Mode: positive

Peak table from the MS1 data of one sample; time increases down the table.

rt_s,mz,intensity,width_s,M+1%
824,158.961,4.7e1,8,-
824,572.422,4.2e1,5,-
824,366.309,3.6e1,5,-
826,410.348,6.0e1,20,-
826,454.366,5.6e1,4,-
826,149.955,3.8e1,5,-
827,702.512,9.7e1,12,49
827,747.545,5.0e1,8,35
827,335.268,4.3e1,6,-
828,791.552,3.5e1,5,-
830,878.603,3.6e1,5,61
830,410.343,6.1e1,4,-
830,366.315,3.7e1,12,-
831,427.379,3.8e1,4,-
831,158.003,3.6e1,18,-
831,716.516,3.5e1,6,-
831,615.464,4.4e1,15,-
831,791.568,3.9e1,7,-
831,527.416,3.5e1,10,-
832,834.586,5.9e1,17,-
832,154.972,4.1e1,5,-
832,115.962,3.5e1,8,-
832,512.395,5.1e1,37,-
832,396.328,4.4e1,17,-
832,142.991,4.1e1,9,-
833,498.390,4.3e1,8,-
833,394.338,3.7e1,5,-
834,659.492,5.1e1,2,-
834,572.423,4.9e1,9,-
835,571.444,4.2e1,5,-
835,615.476,4.6e1,4,-
835,747.539,4.4e1,4,-
835,426.401,3.6e1,6,-
836,790.557,8.0e1,28,-
836,115.965,3.9e1,40,-
836,450.392,3.7e1,13,-
836,527.425,3.7e1,3,-
836,380.316,3.5e1,7,-
837,702.512,1.2e2,35,-
837,440.348,5.8e1,9,-
837,834.566,5.6e1,5,-
837,408.356,4.3e1,8,-
837,498.381,4.1e1,4,-
837,760.537,3.5e1,13,-
837,483.391,3.5e1,10,-
838,424.365,5.6e1,3,-
838,165.984,3.9e1,3,-
838,526.414,9.8e1,16,-
838,410.343,5.9e1,10,-
840,746.533,9.5e1,39,-
841,454.360,4.9e1,4,-
841,572.434,4.7e1,9,-
841,584.461,3.8e1,5,-
841,703.514,6.3e1,16,-
841,408.351,5.6e1,5,-
842,526.410,9.6e1,5,-
842,448.373,4.0e1,10,-
842,571.444,6.0e1,23,-
843,556.431,4.0e1,3,-
843,702.506,1.2e2,5,-
843,450.395,5.2e1,13,44
843,156.988,3.5e1,6,-
844,528.397,6.8e1,25,-
844,476.408,3.5e1,11,-
844,496.417,5.0e1,5,-
845,658.487,1.3e2,38,48
845,716.524,3.6e1,23,-
845,462.390,4.6e1,14,-
845,158.963,4.3e1,12,-
846,600.453,3.9e1,8,-
846,101.070,7.0e1,84,-
846,662.211,4.5e1,9,-
847,484.369,8.0e1,24,34
847,394.337,3.6e1,15,-
847,452.392,8.7e1,3,-
847,424.369,7.7e1,9,-
847,335.267,4.4e1,3,-
848,584.456,3.8e1,3,-
848,496.408,5.6e1,6,-
848,527.422,4.8e1,10,-
849,440.341,6.3e1,8,-
849,498.387,4.3e1,7,-
849,570.439,1.4e2,41,-
849,614.463,1.4e2,58,43
849,572.427,6.1e1,8,-
850,528.397,6.7e1,4,-
850,450.400,5.4e1,4,-
850,115.966,5.0e1,2,-
850,448.381,3.6e1,8,-
850,186.976,8.0e1,44,-
850,462.397,5.7e1,7,-
851,526.416,1.3e2,64,-
851,454.359,5.1e1,4,-
851,426.397,4.8e1,11,-
852,628.479,3.5e1,5,-
852,552.529,3.5e1,6,-
852,464.409,6.9e1,13,-
852,498.392,5.1e1,6,-
852,158.962,4.1e1,6,-
852,678.230,4.1e1,9,50
852,396.328,3.9e1,5,-
853,356.376,5.3e1,7,-
853,662.209,4.5e1,6,-
853,484.373,9.2e1,18,-
853,424.363,7.1e1,5,-
853,186.979,7.0e1,7,-
853,284.907,4.3e1,12,-
854,482.392,1.1e2,19,43
854,408.354,6.0e1,19,-
854,149.954,3.7e1,7,-
854,335.274,3.8e1,9,-
854,760.548,3.6e1,5,-
855,661.204,9.4e1,17,-
855,377.316,3.7e1,7,-
855,490.413,4.5e1,4,-
855,366.307,4.2e1,3,-
855,536.487,4.2e1,5,-
856,452.395,1.1e2,5,-
856,396.335,4.5e1,3,-
856,556.436,4.0e1,3,-
856,466.423,8.0e1,5,-
856,572.438,6.8e1,6,-
856,450.391,5.6e1,3,-
856,142.987,3.9e1,8,-
856,550.511,3.7e1,9,-
857,424.369,7.7e1,4,-
857,542.409,4.5e1,4,-
858,540.427,5.3e1,17,-
858,377.320,3.6e1,7,-
858,144.983,3.5e1,32,-
859,454.424,5.0e1,2,-
859,487.350,3.9e1,8,-
859,421.344,3.8e1,8,-
860,366.317,5.4e1,5,-
860,506.447,4.2e1,4,-
860,482.398,1.1e2,12,-
860,443.317,4.0e1,4,-
860,550.501,3.9e1,3,-
860,527.414,3.8e1,3,-
861,746.535,5.9e1,7,-
861,158.962,4.1e1,10,-
861,522.476,3.9e1,10,51
861,536.501,3.9e1,5,-
861,423.334,3.6e1,4,-
861,410.341,7.7e1,9,-
862,436.379,5.2e1,17,-
862,584.456,4.5e1,15,-
862,538.511,4.2e1,10,-
862,284.906,4.1e1,4,-
862,439.381,3.8e1,5,-
862,141.957,3.5e1,15,-
862,658.483,9.7e1,2,-
862,534.488,3.8e1,5,-
863,424.362,6.7e1,4,-
863,462.399,4.7e1,5,-
863,616.456,3.9e1,6,-
863,156.989,3.8e1,13,-
863,571.451,5.1e1,10,-
864,548.495,3.7e1,8,-
864,454.395,1.2e2,5,-
864,528.400,7.4e1,12,45
864,366.308,6.2e1,6,-
864,703.512,3.6e1,5,-
864,443.323,3.6e1,8,-
865,564.531,5.1e1,17,-
865,422.356,4.7e1,5,-
865,578.545,3.5e1,6,-
865,466.421,9.2e1,7,-
865,141.983,7.2e1,45,-
865,480.434,6.8e1,12,-
865,536.496,4.9e1,9,-
865,423.348,3.6e1,4,-
866,438.380,1.1e2,22,-
866,487.353,4.2e1,13,-
866,145.953,4.0e1,5,-
866,448.376,3.6e1,10,-
866,142.991,3.6e1,16,-
866,101.069,8.0e1,8,-
866,465.394,5.6e1,15,-
866,510.472,4.7e1,7,-
866,546.484,3.8e1,8,-
867,658.485,7.7e1,18,-
867,440.345,6.8e1,8,-
867,506.455,4.7e1,5,-
867,518.457,3.8e1,8,-
867,790.554,4.5e1,10,-
867,423.332,3.9e1,5,-
868,746.527,5.9e1,7,-
868,534.476,4.4e1,2,-
868,140.997,7.5e1,3,-
868,572.434,6.4e1,3,-
868,396.326,4.9e1,13,-
868,479.420,4.7e1,7,-
868,421.346,4.7e1,5,-
869,422.361,4.5e1,33,-
870,454.398,1.2e2,4,-
870,450.389,6.5e1,4,-
870,584.457,4.4e1,6,-
870,450.395,7.1e1,43,-
870,453.399,5.1e1,6,-
